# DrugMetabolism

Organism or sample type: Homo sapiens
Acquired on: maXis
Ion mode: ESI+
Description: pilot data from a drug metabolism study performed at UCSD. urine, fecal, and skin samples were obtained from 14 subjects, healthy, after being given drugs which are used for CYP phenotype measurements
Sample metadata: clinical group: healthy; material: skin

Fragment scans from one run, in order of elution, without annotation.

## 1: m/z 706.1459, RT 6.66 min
87.045	29
99.078	37
100.080	31
101.090	34
115.070	51
117.085	93
137.102	39
162.078	30
166.125	34
175.093	51
175.130	103
195.146	40
244.168	31
265.194	37
283.261	50
309.854	32
365.137	999
366.139	146
425.305	31
438.291	68
438.794	35
466.412	34
481.228	36
686.425	48
686.935	83
687.431	46
704.152	31
706.150	517

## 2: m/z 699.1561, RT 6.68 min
99.076	315
101.093	685
115.071	431
117.085	756
157.101	375
157.117	409
166.130	447
173.152	331
233.174	999
247.826	844
267.178	547
273.187	431
291.218	370
325.219	342
380.240	304
409.263	513
409.774	403
438.290	419
447.291	348
467.304	442
467.809	502
496.321	425
524.846	287
525.356	271
554.375	419
583.902	425
696.458	436
696.519	326

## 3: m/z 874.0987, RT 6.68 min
99.079	37
117.088	116
157.112	43
186.125	48
206.139	31
215.140	49
217.109	30
241.176	29
244.155	54
291.211	80
331.245	31
369.785	39
389.258	44
393.022	33
599.844	45
603.386	31
661.417	30
737.491	65
822.603	36
863.113	41
870.619	48
871.124	125
871.624	124
871.676	75
872.102	63
872.472	48
872.593	289
874.104	999

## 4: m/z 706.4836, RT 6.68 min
99.076	74
108.079	87
117.088	77
155.079	66
157.118	72
175.075	52
175.132	123
177.114	66
186.125	83
213.786	60
231.158	50
233.176	132
337.096	53
343.087	53
365.137	999
366.139	269
389.274	80
447.282	52
467.303	100
563.371	57
582.387	69
583.407	69
622.427	62
633.509	52
679.464	54
703.506	109
704.487	52
706.484	787

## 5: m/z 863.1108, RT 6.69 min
87.042	237
101.091	349
117.087	600
157.098	352
157.121	393
175.132	693
185.110	228
186.122	731
206.142	424
215.142	283
235.159	323
244.165	424
272.178	280
273.184	999
301.202	243
302.208	436
331.233	370
389.252	263
418.294	320
447.291	448
563.386	375
621.423	297
679.458	430
795.541	309
858.590	245
859.082	586
859.587	494
861.601	396

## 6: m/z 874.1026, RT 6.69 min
99.076	27
117.085	52
157.101	26
215.145	37
261.216	28
285.127	25
305.869	48
309.284	28
315.066	27
384.171	28
389.280	31
505.337	27
563.375	33
591.321	29
621.416	34
679.460	39
714.327	28
718.778	27
822.101	26
822.576	41
853.236	30
863.128	28
871.122	136
871.623	78
872.059	29
872.134	63
872.596	208
874.107	999

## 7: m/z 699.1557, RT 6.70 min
81.026	547
115.071	279
117.088	305
175.129	384
186.122	421
215.146	999
233.177	379
267.177	610
302.212	268
306.219	353
380.251	268
389.246	384
409.268	484
409.770	589
438.286	436
438.795	568
445.265	263
447.286	300
466.304	410
467.305	679
496.337	305
496.836	547
505.332	363
621.425	274
696.131	263
696.484	442
696.800	347
697.474	473

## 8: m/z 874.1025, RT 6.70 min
101.091	20
117.103	13
157.119	29
186.123	38
247.826	16
273.184	22
289.205	18
307.751	15
309.277	14
331.223	13
505.337	31
561.989	15
563.377	18
564.391	15
668.501	15
679.469	21
680.464	14
733.545	14
737.508	31
795.559	14
822.233	19
836.573	14
871.129	57
871.550	18
871.629	92
872.119	58
872.595	212
874.103	999

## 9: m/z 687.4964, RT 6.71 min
99.075	408
101.093	145
108.082	602
115.070	246
115.108	205
117.087	999
137.105	233
157.120	303
159.134	99
166.125	338
173.112	122
173.154	492
175.131	763
185.135	311
195.146	307
204.151	165
214.154	402
224.169	179
233.173	870
243.170	168
262.197	156
291.219	267
337.108	108
347.290	115
349.252	128
369.265	115
599.436	115
685.437	331

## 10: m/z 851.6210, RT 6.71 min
99.076	115
101.091	219
108.083	212
115.069	253
117.088	278
133.080	106
137.109	181
157.124	165
159.137	185
166.127	185
175.132	999
195.147	280
204.152	240
233.174	631
252.183	99
262.200	371
291.208	255
292.226	93
320.238	120
349.261	185
378.281	176
407.297	102
425.316	142
445.329	90
475.284	215
483.357	179
657.469	115
831.605	124

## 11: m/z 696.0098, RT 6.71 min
81.025	403
108.082	608
115.070	470
115.108	855
137.104	620
166.122	602
175.131	349
186.117	481
195.151	427
215.139	860
233.172	897
244.164	548
251.186	548
272.193	397
389.265	355
409.264	795
429.280	331
438.277	409
447.291	620
503.321	391
505.331	590
525.348	554
545.372	620
603.409	319
679.460	409
693.469	391
693.565	999
696.011	957

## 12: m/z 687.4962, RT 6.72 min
81.027	271
87.039	240
99.077	317
101.091	270
108.082	384
115.072	294
115.108	376
117.087	999
137.104	336
157.119	227
159.135	103
166.126	423
173.151	376
175.130	627
185.134	291
195.148	264
214.153	502
231.196	149
233.172	502
243.174	355
244.167	134
272.194	191
291.218	233
301.220	204
425.308	97
429.287	135
447.293	93
685.435	99

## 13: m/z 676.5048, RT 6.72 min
99.078	25
101.092	24
108.085	33
115.074	39
115.109	179
116.109	24
117.087	161
157.120	27
158.120	23
173.152	182
174.155	31
175.131	236
176.131	47
231.195	61
232.195	21
233.170	146
234.177	31
291.213	34
302.035	24
337.106	317
338.110	28
349.264	34
365.136	999
366.074	25
366.140	154
465.343	34
673.443	24
674.450	27

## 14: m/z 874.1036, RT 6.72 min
99.076	28
117.087	22
157.101	31
186.124	21
215.155	22
217.096	25
233.176	49
273.189	31
302.203	21
311.722	19
313.203	26
505.340	23
561.357	21
679.464	34
680.456	17
737.514	22
777.538	22
871.051	32
871.121	69
871.368	19
871.624	60
871.688	23
872.011	26
872.089	28
872.138	70
872.480	18
872.587	127
874.101	999

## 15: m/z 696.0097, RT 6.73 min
81.025	241
101.095	302
115.070	290
115.111	332
117.086	449
173.151	422
175.133	347
185.132	230
186.122	539
215.144	645
224.168	279
243.174	366
267.174	271
272.196	264
380.251	339
389.253	550
409.272	403
438.290	305
438.787	249
445.288	234
467.305	456
467.812	264
496.338	370
505.333	287
553.358	268
554.374	317
693.562	456
696.005	999

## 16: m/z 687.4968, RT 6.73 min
81.026	279
87.039	115
99.075	225
101.091	191
108.082	337
115.071	239
115.107	605
117.087	999
137.104	287
157.120	112
166.126	236
173.152	719
174.156	92
175.131	803
185.133	281
195.150	98
214.154	779
215.156	121
224.164	89
231.192	256
233.173	357
234.178	131
243.175	277
272.197	170
272.698	91
289.238	90
291.217	143
301.219	94

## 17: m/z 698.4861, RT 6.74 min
81.026	21
101.092	15
115.108	18
117.088	20
173.152	37
175.131	14
185.130	14
186.121	22
214.156	11
215.142	19
233.177	23
243.175	20
244.166	17
247.828	12
248.160	11
273.186	11
305.872	16
325.215	17
409.271	12
438.285	16
447.294	14
496.326	12
554.865	13
563.376	14
679.457	12
696.010	64
696.507	37
698.486	999

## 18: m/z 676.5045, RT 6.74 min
101.091	130
108.081	57
115.072	97
115.108	521
117.088	763
118.090	107
135.100	34
157.124	29
159.134	24
173.152	473
174.153	140
175.130	472
176.136	45
204.153	41
215.163	44
231.195	77
233.174	260
234.172	46
262.204	37
289.238	42
291.213	126
292.220	53
337.104	316
338.098	68
349.258	31
350.263	29
365.136	999
366.140	144

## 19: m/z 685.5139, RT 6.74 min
81.026	354
87.039	217
99.076	193
101.093	196
108.082	243
115.068	116
115.107	794
117.087	768
137.104	156
157.123	196
166.126	133
173.151	999
174.154	144
175.131	758
185.132	284
195.144	118
214.155	484
215.159	110
231.197	295
233.173	700
234.178	130
243.175	522
272.197	315
301.216	177
347.278	129
349.247	114
371.240	104
445.313	153

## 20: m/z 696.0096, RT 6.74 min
81.026	157
99.073	210
101.092	148
115.108	500
117.086	170
173.151	371
175.130	219
186.121	212
195.150	172
214.153	442
215.147	263
231.194	206
233.177	303
247.827	164
409.267	259
438.287	206
438.793	327
447.289	263
467.806	195
496.326	230
505.335	208
525.364	153
554.377	155
563.388	159
603.417	153
693.565	177
693.578	208
696.013	999

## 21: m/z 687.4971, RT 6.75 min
81.026	515
87.038	104
99.076	243
101.091	182
108.082	285
115.072	156
115.108	623
117.087	841
137.104	254
157.119	162
166.126	267
173.151	956
174.153	118
175.131	669
176.133	94
185.132	394
195.146	111
214.155	999
215.160	127
231.195	358
233.174	475
243.176	466
272.196	367
272.699	117
289.237	100
291.216	174
301.215	186
429.282	95

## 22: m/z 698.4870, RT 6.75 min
81.026	9
99.076	11
115.107	15
117.087	11
173.150	27
185.129	16
186.123	11
231.194	12
243.176	15
247.835	11
248.161	12
267.179	10
272.196	20
272.698	9
273.188	10
289.241	8
301.219	11
331.219	11
351.223	16
389.268	10
438.290	15
438.786	11
467.307	11
525.353	9
687.488	10
696.006	56
696.511	40
698.486	999

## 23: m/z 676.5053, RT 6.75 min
99.076	66
101.092	123
115.070	61
115.107	616
116.111	108
117.087	999
118.091	65
135.096	62
137.108	34
157.120	38
159.133	35
173.152	473
174.145	80
175.133	598
176.133	70
231.156	52
231.194	110
232.185	39
233.173	359
234.178	91
291.219	91
337.103	400
338.109	40
349.259	66
365.137	671
366.142	75
408.305	33
541.387	35

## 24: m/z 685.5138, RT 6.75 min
81.024	294
99.076	112
101.091	145
108.081	300
115.108	778
117.088	651
137.102	126
159.136	109
166.125	114
173.151	999
174.152	208
175.131	593
185.133	502
214.154	915
231.195	395
232.196	121
233.174	388
243.175	559
272.199	178
289.237	116
291.214	145
301.218	169
301.718	85
311.218	94
330.236	85
347.278	82
371.240	103
429.281	139

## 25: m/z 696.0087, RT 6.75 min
81.027	290
101.091	187
115.107	386
117.088	264
157.122	161
159.135	197
173.152	264
175.132	206
186.124	240
214.154	206
215.144	249
231.198	195
233.174	165
243.177	197
272.196	300
305.876	262
380.248	171
389.250	274
409.270	180
438.299	191
447.293	210
467.304	165
525.351	326
621.412	184
679.462	229
680.457	165
693.567	364
696.008	999

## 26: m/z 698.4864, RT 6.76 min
81.025	12
99.075	7
115.108	26
117.089	9
173.150	24
175.132	8
185.133	8
214.155	19
215.143	7
231.195	13
233.175	8
243.174	28
247.829	6
267.177	7
272.196	9
286.857	7
301.219	7
325.216	7
359.265	6
438.287	6
467.315	13
496.334	9
687.498	8
687.993	8
688.494	7
696.008	82
696.510	71
698.487	999

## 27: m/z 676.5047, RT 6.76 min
99.077	103
101.090	94
115.072	161
115.108	680
116.114	56
117.087	999
118.092	83
135.099	42
157.119	39
159.139	49
173.152	759
174.147	64
175.131	829
176.134	125
203.163	59
231.198	83
232.194	41
233.174	486
234.179	46
291.214	147
337.107	271
338.106	48
349.260	105
365.136	599
366.140	94
407.303	71
465.344	39
483.354	46

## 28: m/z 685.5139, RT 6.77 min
81.026	332
99.076	129
101.091	118
108.081	226
115.072	106
115.109	619
117.087	714
137.106	133
166.127	141
173.152	999
174.155	132
175.132	538
185.133	631
204.153	81
214.154	725
231.194	369
233.174	309
243.174	513
272.197	346
289.238	99
291.217	168
301.218	121
311.219	83
330.237	94
369.265	83
371.240	112
429.280	115
485.341	89

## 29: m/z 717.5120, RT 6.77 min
81.026	94
101.092	219
115.109	937
116.109	169
117.086	239
157.100	114
173.150	999
174.158	137
175.124	179
185.132	92
214.152	355
231.194	221
232.206	122
233.173	221
243.179	559
272.193	278
272.696	109
283.270	114
301.222	256
313.209	139
326.220	92
371.236	112
438.286	94
439.214	102
607.398	181
663.446	214
713.556	127
714.697	99

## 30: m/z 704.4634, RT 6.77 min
99.080	104
101.093	104
108.080	141
115.071	179
115.108	312
117.087	564
137.103	89
173.150	413
174.157	94
175.130	506
186.125	159
195.151	78
232.187	78
233.173	225
283.261	239
284.262	97
291.215	155
325.210	89
365.134	999
366.139	178
438.290	86
447.290	90
467.311	126
699.487	85
700.505	96
701.004	171
701.483	114
704.464	217

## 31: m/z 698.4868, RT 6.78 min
81.025	10
115.107	19
117.085	12
173.153	28
175.133	7
185.133	12
186.122	7
214.153	18
215.146	6
231.194	11
243.174	18
267.177	6
272.196	17
301.220	13
325.219	6
330.238	7
447.297	5
467.311	7
496.326	6
687.504	6
696.011	76
696.511	68
698.487	999

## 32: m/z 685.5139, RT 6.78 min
81.025	292
87.037	67
99.076	64
101.090	175
108.081	85
115.069	75
115.108	640
117.086	559
137.104	94
157.119	85
173.151	999
175.131	303
185.133	530
214.154	803
231.193	223
233.173	241
243.175	430
272.197	188
289.237	75
291.217	67
301.219	75
311.220	68
347.278	68
369.264	75
371.243	127
429.282	148
445.315	69
485.355	68

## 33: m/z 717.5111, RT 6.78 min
87.038	80
99.078	140
101.092	90
115.107	318
116.112	84
117.086	280
173.151	999
174.156	195
175.133	169
185.132	168
214.156	274
231.193	273
233.174	117
243.175	330
267.176	77
272.199	253
273.182	74
273.214	69
301.220	73
301.726	65
302.210	68
330.238	131
389.249	70
438.284	87
663.447	67
679.464	69
687.984	94
714.548	69

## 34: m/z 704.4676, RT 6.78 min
99.078	87
101.092	150
117.087	861
137.101	81
173.109	87
173.152	474
175.130	409
213.119	81
215.164	89
231.190	89
233.176	354
234.188	92
283.263	269
290.157	125
291.218	122
329.169	90
365.138	999
366.142	131
367.149	119
407.294	131
409.265	76
621.415	86
661.467	78
679.466	89
689.037	79
700.490	180
700.993	365
704.464	214

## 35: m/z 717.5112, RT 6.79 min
101.093	104
115.108	635
116.111	142
117.087	237
173.152	999
174.156	130
175.129	131
185.133	155
214.155	561
231.194	327
233.175	151
243.178	367
244.165	96
272.197	445
272.697	125
283.265	103
301.219	250
301.733	75
327.760	85
330.239	163
330.739	94
429.285	81
663.446	91
679.460	91
685.014	88
687.488	99
687.993	104
714.554	119

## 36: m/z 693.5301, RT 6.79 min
81.026	404
99.075	627
108.082	498
115.075	255
115.108	491
117.086	874
137.104	573
166.125	283
173.150	852
175.130	824
185.132	362
186.121	390
195.147	583
195.800	255
214.152	999
215.151	505
231.195	251
233.174	523
243.176	332
244.163	285
253.846	263
272.196	326
273.188	241
291.216	257
301.220	241
447.288	302
485.346	237
505.334	503

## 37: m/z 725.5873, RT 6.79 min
117.098	33
166.133	32
172.054	30
173.144	31
175.129	64
231.122	40
233.182	67
234.179	33
279.006	37
283.261	37
308.087	34
309.274	40
365.141	63
383.133	71
412.373	45
437.345	41
439.196	31
495.270	90
551.324	90
552.336	51
607.395	75
663.446	96
663.477	72
664.459	161
685.423	73
686.428	36
698.488	80
725.590	999

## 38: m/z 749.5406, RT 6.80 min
99.078	520
101.093	302
108.084	358
115.073	237
117.086	492
137.104	618
166.127	390
173.160	232
175.132	846
195.147	218
195.802	534
215.150	822
224.171	302
227.199	325
233.174	999
235.161	274
244.165	237
273.191	595
283.263	423
291.217	376
293.209	200
334.256	205
447.292	330
505.329	460
514.862	223
563.379	516
621.421	223
737.503	242

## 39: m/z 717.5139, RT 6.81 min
81.025	60
99.075	115
101.093	140
115.073	64
115.108	999
117.087	103
157.119	55
173.152	922
174.156	105
175.133	176
185.134	166
186.122	77
214.154	448
215.143	88
231.196	264
233.178	97
243.175	308
272.198	209
272.701	105
283.267	89
289.235	82
301.221	180
301.724	70
330.238	69
663.452	86
713.543	67
714.560	73
715.560	70

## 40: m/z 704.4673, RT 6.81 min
101.090	137
108.081	146
115.073	116
115.109	382
117.087	582
118.090	113
157.120	78
173.151	712
175.131	550
203.167	80
231.192	105
232.204	70
233.176	423
283.267	223
289.238	114
291.216	167
349.255	100
357.197	112
365.136	999
366.150	102
386.221	113
407.303	67
467.304	74
523.375	73
700.492	303
701.000	226
701.496	81
704.470	278

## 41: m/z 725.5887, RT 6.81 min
87.034	30
117.085	53
175.131	96
181.124	30
231.147	27
272.144	38
283.268	53
284.262	39
298.288	34
324.890	32
389.252	27
408.224	29
411.369	31
427.748	28
439.200	37
495.259	58
551.330	118
552.338	46
607.386	89
608.398	70
625.418	28
663.457	293
664.463	77
685.441	60
698.493	47
698.986	33
708.637	35
725.593	999

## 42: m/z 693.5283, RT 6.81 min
99.075	260
101.091	311
108.081	497
115.071	437
115.108	558
117.087	999
137.105	578
157.121	218
166.125	707
173.151	632
175.129	869
185.134	341
186.123	457
195.149	343
195.803	246
214.155	464
215.148	330
231.195	248
233.174	575
243.174	408
244.166	345
273.183	389
301.214	224
369.261	269
447.294	221
505.339	265
563.375	251
679.466	254

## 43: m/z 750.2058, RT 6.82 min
99.075	269
108.081	480
115.074	247
117.087	956
137.104	525
157.121	504
166.128	309
175.130	999
186.121	599
195.147	168
195.803	180
206.137	254
215.139	339
233.176	532
235.159	312
244.168	376
253.844	208
264.188	165
273.187	214
291.216	321
302.219	165
356.920	229
407.301	192
447.298	342
505.344	208
506.337	186
563.358	220
621.414	397

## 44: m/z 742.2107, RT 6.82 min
87.039	214
99.076	155
101.095	91
108.081	212
115.070	330
117.087	720
118.094	121
137.102	423
157.120	330
166.123	295
175.131	999
176.135	177
187.072	129
233.176	404
262.190	102
291.219	129
337.231	88
360.200	88
407.307	94
425.305	118
461.370	91
483.351	155
513.319	110
629.389	94
715.932	118
716.464	94
717.465	110
739.609	228

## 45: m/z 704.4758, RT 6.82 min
101.092	122
108.082	154
115.070	93
115.108	298
117.086	515
157.119	101
173.151	368
174.154	73
175.130	591
186.119	78
193.016	72
195.152	90
231.196	182
233.162	69
233.185	75
247.831	104
273.187	93
283.261	353
284.265	90
365.136	999
366.139	89
389.258	128
407.296	124
409.262	75
621.418	113
700.496	344
700.996	257
701.495	116

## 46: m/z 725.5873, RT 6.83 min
117.088	95
137.101	24
175.131	63
259.845	25
271.828	25
291.158	23
302.727	27
322.216	26
329.861	29
371.243	23
383.145	36
412.365	40
445.034	36
495.267	33
551.335	67
552.333	39
571.090	28
607.390	110
608.409	38
639.643	30
663.455	135
664.455	188
665.459	31
685.422	29
685.446	39
698.483	36
698.995	35
725.588	999

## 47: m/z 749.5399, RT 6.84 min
87.039	394
99.073	169
101.092	234
108.083	403
115.071	179
117.087	999
118.090	176
137.103	250
157.120	407
166.128	426
175.131	351
176.789	247
177.116	208
186.122	205
195.143	185
215.148	351
233.175	443
235.165	381
254.188	163
291.211	299
309.273	348
389.272	169
448.316	169
503.322	182
564.372	182
621.418	192
679.453	172
737.493	234

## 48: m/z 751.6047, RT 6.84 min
87.039	112
99.074	108
101.092	121
108.082	366
115.071	143
115.107	97
117.088	622
137.103	218
157.116	182
166.124	168
175.131	360
186.122	181
195.146	149
196.140	110
215.145	118
233.171	192
235.166	130
254.178	127
273.191	310
291.205	126
447.290	99
505.344	140
563.381	163
612.409	101
621.425	126
679.461	149
737.496	127
751.610	999

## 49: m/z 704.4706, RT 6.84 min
99.076	102
101.092	88
108.081	88
115.073	131
115.109	290
117.087	539
161.078	82
166.124	91
173.133	85
173.153	229
174.071	73
175.131	302
231.197	132
233.173	194
261.206	115
283.264	280
284.273	78
291.214	197
302.208	162
365.136	999
366.144	155
423.191	122
467.301	102
496.330	112
554.371	85
700.498	250
700.992	152
704.471	116

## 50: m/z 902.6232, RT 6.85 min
117.087	66
157.110	61
215.143	61
217.103	63
224.205	88
233.176	61
244.161	57
273.202	46
291.220	85
313.085	53
327.272	48
330.221	46
357.248	52
436.097	48
609.401	53
611.485	52
825.820	48
852.596	50
892.597	52
898.656	48
899.473	57
899.612	260
899.719	59
899.961	140
900.118	151
900.171	52
900.642	199
902.619	999

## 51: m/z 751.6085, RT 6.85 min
87.039	145
99.076	118
101.091	66
108.083	185
117.086	328
137.103	181
157.121	96
166.124	155
175.129	348
186.122	176
195.148	157
195.802	68
215.144	145
233.173	176
243.156	59
244.163	127
273.201	107
291.219	97
331.236	56
349.254	65
389.243	67
425.322	65
447.288	64
448.284	56
485.334	93
505.331	143
563.377	90
751.606	999
